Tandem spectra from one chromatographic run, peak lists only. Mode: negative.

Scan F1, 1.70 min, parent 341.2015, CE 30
203.0326:2 179.0352:6 177.0538:2 175.0414:2 161.1091:1 161.0957:3 161.0243:100 149.0606:3 135.0452:13 134.0373:3 133.0289:40 132.0206:4 113.0246:2

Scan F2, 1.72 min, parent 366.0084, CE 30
211.9948:100

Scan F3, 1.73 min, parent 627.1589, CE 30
285.0600:44 173.0453:100

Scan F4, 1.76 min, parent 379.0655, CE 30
173.0451:100

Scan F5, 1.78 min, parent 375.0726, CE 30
135.0463:100

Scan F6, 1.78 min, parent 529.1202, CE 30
341.0905:82 173.3974:100

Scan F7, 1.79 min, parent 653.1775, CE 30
173.0455:100 161.0230:27 137.0224:38

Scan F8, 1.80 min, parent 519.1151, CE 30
289.0716:100

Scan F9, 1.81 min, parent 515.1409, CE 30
191.0559:100

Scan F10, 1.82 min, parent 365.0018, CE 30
269.4357:10 153.0211:32 120.9957:100 119.0502:53

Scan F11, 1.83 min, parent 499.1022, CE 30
341.0892:60 291.0774:89 137.0239:100

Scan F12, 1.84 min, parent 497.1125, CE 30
451.1251:15 341.0882:32 299.0819:6 289.0716:100 288.1228:4 245.0827:26 239.0580:26 205.0506:6 179.0350:8 175.0418:5 137.0242:22

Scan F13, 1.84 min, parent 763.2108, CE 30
311.0767:27 173.0448:100

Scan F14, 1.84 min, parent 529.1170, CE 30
341.0894:100 137.0241:39

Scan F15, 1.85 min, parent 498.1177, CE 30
289.0725:100 246.0855:68

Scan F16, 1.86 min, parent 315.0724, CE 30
153.0190:100

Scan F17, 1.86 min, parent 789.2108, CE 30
789.2183:60 627.1597:100 609.1549:42 517.1177:66 465.1074:14 285.0391:87 267.0274:16

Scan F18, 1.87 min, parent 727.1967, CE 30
175.0240:100

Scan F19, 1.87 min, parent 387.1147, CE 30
341.9927:100

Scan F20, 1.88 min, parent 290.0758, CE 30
184.6511:100

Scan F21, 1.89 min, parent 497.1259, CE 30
451.1265:23 341.0868:32 289.0715:100 245.0821:20 239.0553:17 223.1785:3 209.0450:8 205.0510:10 203.0691:8 137.0250:10

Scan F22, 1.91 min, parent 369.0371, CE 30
173.0468:100

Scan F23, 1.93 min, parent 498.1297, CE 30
452.1237:33 290.0771:95 289.0724:100 156.2901:14

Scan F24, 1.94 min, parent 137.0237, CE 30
108.0224:100

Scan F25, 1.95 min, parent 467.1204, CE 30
125.0231:100

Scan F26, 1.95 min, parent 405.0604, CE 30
175.0262:100

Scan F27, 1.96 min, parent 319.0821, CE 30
137.0236:100

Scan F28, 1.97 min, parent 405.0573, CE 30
175.0258:100

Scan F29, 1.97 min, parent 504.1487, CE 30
162.0280:100

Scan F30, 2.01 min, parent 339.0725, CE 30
177.0198:100

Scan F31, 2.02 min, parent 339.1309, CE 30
177.0185:100 133.0316:11

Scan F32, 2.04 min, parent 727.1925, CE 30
199.0255:100 175.0237:97

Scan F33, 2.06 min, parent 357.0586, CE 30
109.0287:100

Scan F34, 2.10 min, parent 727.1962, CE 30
321.5101:57 199.0222:100

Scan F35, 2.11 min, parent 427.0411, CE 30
391.0625:100 207.0524:67

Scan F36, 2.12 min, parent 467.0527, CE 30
412.1255:25 207.0506:100

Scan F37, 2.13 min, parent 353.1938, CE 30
191.0561:67 179.0349:45 173.0454:59 161.0233:4 155.0337:4 137.0238:10 135.1194:3 135.0445:100 134.0363:6 133.0258:3 132.1331:4 127.0389:8 111.0454:4 109.0281:2

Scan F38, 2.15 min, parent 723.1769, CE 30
699.2973:8 426.6686:9 353.0892:100 179.0316:18 173.0440:28

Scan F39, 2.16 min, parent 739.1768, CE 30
331.5258:5 207.0511:100

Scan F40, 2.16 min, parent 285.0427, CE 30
149.7981:7 120.9955:25 119.0500:100

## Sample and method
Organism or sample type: Ipomoea batatas
Mass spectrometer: Shimadzu LCMS-9030
Method: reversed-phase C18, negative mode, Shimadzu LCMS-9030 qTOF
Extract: 80% methanol
Strain: Bellevue
Material: leaves
This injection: sample source: leaves Biological Replication
Title: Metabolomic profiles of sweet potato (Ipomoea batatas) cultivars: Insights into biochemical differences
